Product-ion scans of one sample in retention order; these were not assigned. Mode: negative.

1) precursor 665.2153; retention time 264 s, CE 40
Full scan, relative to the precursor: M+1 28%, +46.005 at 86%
strong (>30%): 215.0061
medium (5-30%): 215.0322 301.0124 300.9735 261.3113 420.7742 176.1661 59.9497

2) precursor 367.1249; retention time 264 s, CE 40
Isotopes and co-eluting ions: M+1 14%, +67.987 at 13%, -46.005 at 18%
strong (>30%): 218.0446 300.9962 367.1291
medium (5-30%): 119.8665 70.9219 88.0344

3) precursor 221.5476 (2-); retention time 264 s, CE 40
strong (>30%): 192.9288 174.9205
medium (5-30%): 300.9897 153.0182 113.0012 193.9312 120.5968 131.4165 426.9113 74.1946 108.9762 59.6201

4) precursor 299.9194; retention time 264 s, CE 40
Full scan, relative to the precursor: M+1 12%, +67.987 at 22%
strong (>30%): 216.9990
medium (5-30%): 187.9433 62.3798 231.9343 53.5247 122.5041

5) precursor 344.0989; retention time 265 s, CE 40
strong (>30%): 164.0360 300.9737 323.1879

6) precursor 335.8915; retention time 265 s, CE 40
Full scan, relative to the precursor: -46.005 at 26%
strong (>30%): 216.8062 300.9859
medium (5-30%): 251.1337 322.1241 128.0373 130.9734 62.9173

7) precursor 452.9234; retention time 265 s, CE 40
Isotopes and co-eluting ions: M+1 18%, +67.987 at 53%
strong (>30%): 300.9962 112.9850 263.1302 94.0760 66.9981

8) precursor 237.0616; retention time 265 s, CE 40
strong (>30%): 152.9969 132.9904 57.9278 124.0299 103.0847 78.0665

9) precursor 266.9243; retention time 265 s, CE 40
strong (>30%): 151.0271 150.0429 198.9379
medium (5-30%): 142.9469 59.0130

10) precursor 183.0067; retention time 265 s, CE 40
strong (>30%): 168.0058 124.0155 94.9161 139.0586 183.0088 138.9061
medium (5-30%): 115.0401 139.0400 154.9609 138.9650 138.0560 109.0490 111.0076 116.9948 163.0018 93.0562

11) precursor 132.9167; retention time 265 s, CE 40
strong (>30%): 62.4786 103.7026 61.4387 51.4112 93.0621 53.8432

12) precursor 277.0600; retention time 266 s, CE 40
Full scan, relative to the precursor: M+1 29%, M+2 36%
strong (>30%): 216.1680
medium (5-30%): 216.1427 274.8730 192.9937 192.7869

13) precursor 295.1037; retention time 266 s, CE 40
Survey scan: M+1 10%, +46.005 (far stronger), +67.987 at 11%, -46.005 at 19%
strong (>30%): 295.1042 158.9797 216.1421 59.0130
medium (5-30%): 89.0239 130.9837 164.9281 71.0134 166.9124 51.9941 111.0193

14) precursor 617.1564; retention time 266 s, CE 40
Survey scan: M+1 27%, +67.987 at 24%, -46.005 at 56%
strong (>30%): 217.9279 300.9722
medium (5-30%): 301.0080 293.0309 360.7963 359.2931 344.8666 153.0718 338.9129

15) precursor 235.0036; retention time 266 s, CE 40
strong (>30%): 215.9480
medium (5-30%): 166.9262 190.9452 55.0158 130.9957 110.0817 79.9167 158.9988 137.1315

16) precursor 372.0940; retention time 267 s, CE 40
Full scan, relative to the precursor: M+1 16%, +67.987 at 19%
strong (>30%): 122.0252 249.0622 214.9786 214.9147 300.9809 214.9304 133.1203 121.0333 336.2340 214.8749

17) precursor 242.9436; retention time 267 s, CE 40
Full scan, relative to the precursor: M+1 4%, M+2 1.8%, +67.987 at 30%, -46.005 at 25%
strong (>30%): 174.9556 146.9604
medium (5-30%): 118.9652 218.7609
weak (<5%): 87.0083

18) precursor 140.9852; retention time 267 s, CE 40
strong (>30%): 62.4066 56.7586

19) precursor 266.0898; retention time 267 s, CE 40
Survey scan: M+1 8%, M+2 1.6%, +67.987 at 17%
strong (>30%): 150.0414 266.0897
medium (5-30%): 133.0147 219.8453 176.0588
weak (<5%): 108.0201 159.0433 114.0521 211.7775 159.0286

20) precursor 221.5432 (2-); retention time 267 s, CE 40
strong (>30%): 192.9285 174.9183 153.0180
medium (5-30%): 206.0238 92.9950 158.9225 193.9301 50.5278 292.7683 225.0299 218.0280 165.9857 101.0247 66.1969 58.6341 241.7504

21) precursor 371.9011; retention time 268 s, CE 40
strong (>30%): 300.9884 122.0248 249.0652
medium (5-30%): 263.2173 312.8039 72.0651 150.9947

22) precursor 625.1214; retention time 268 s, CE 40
strong (>30%): 221.5785 300.9898 221.5558 207.3820 544.4877 378.6379 233.3334 99.4978
medium (5-30%): 64.6340

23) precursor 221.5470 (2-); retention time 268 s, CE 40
strong (>30%): 214.6854 192.9283 300.9878 174.9200
medium (5-30%): 62.4101 92.9950 153.0172 59.0129 323.6213 206.0233 443.1055 247.3340 144.7016 50.2261 181.4589 68.1138 68.1092 156.9091 71.0133

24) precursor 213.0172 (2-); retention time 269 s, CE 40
strong (>30%): 144.9927 219.2282 219.2021 150.9161 62.3624 300.9835 87.0081 213.0204 101.7568 88.8849 69.2003 283.4320 164.4520 83.9274 58.4866 161.7550 189.1384

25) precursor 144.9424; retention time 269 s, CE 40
strong (>30%): 79.2834 134.0875 60.4799 68.3171 108.6950 79.1653 72.9999 62.5778 105.6681

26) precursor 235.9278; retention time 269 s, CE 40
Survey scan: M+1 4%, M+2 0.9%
strong (>30%): 217.0413 217.0684
medium (5-30%): 152.9969 54.0481 133.0667

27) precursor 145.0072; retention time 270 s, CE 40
strong (>30%): 58.3902 57.8450 77.8122 93.7013 104.0550 51.0631 121.2325

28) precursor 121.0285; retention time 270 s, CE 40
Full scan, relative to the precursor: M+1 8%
strong (>30%): 121.0285
medium (5-30%): 62.3799 82.5331 54.1238 73.4412

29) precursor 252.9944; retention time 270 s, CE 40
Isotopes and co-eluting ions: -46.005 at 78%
strong (>30%): 216.0489 216.0232
medium (5-30%): 120.9911 242.9974 97.0869 248.8668 92.9963 120.0145

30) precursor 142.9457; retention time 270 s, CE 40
strong (>30%): 62.3720 107.3495

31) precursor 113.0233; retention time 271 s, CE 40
strong (>30%): 62.3913 50.8832 68.9953 88.8482 77.2419

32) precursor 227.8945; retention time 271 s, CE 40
strong (>30%): 159.9797 208.1120 82.1024 186.0397

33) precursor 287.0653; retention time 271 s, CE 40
strong (>30%): 217.3765 157.0767 241.0867 219.0795
medium (5-30%): 211.4746 70.5381 71.7130 93.7850 128.7367 99.7800

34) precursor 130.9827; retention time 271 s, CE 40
strong (>30%): 62.3759 62.3637 68.1895 102.8336

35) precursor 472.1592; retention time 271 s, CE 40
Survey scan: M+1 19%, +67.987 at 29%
strong (>30%): 214.8397 214.8660 301.0093
medium (5-30%): 472.1605 414.3876

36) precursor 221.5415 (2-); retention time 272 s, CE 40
strong (>30%): 213.8793 192.9288
medium (5-30%): 300.9982 174.9200 153.0181 59.0130 62.4330 206.0226 92.9954 300.9631 62.4298 71.0132 176.9349 58.2963 92.7065 52.7287 169.7110 84.2613 181.0677 68.7439 101.0692
weak (<5%): 73.1051

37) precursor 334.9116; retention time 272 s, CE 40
strong (>30%): 198.9392 300.9921 142.9469 151.0268 101.1392 154.9479
medium (5-30%): 79.0333

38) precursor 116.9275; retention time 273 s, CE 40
strong (>30%): 116.9287 62.3924
medium (5-30%): 111.0151 113.7456

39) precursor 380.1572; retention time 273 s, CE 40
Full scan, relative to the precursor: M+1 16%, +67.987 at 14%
strong (>30%): 300.9955 380.1624 146.0824
medium (5-30%): 85.0413

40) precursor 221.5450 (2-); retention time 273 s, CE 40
strong (>30%): 192.9285 217.8703 153.0183 174.9204 92.9954 217.8442
medium (5-30%): 300.9974 103.9197 154.9936 371.7521 185.9794 158.9233 199.1223 167.0010 331.6874 278.3557 180.9946 190.8769 356.1186 52.1105

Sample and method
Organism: Triticum aestivum
Mass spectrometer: Thermo Q Exactive HF-X Orbitrap
Preparation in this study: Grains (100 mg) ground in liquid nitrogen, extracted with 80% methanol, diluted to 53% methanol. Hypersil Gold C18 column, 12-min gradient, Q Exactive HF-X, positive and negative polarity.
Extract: 80% methanol
Strain: Zhengmai 7698
Material: grain
Method: negative polarity, C18
Sample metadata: sample source: wheat grains
Dataset: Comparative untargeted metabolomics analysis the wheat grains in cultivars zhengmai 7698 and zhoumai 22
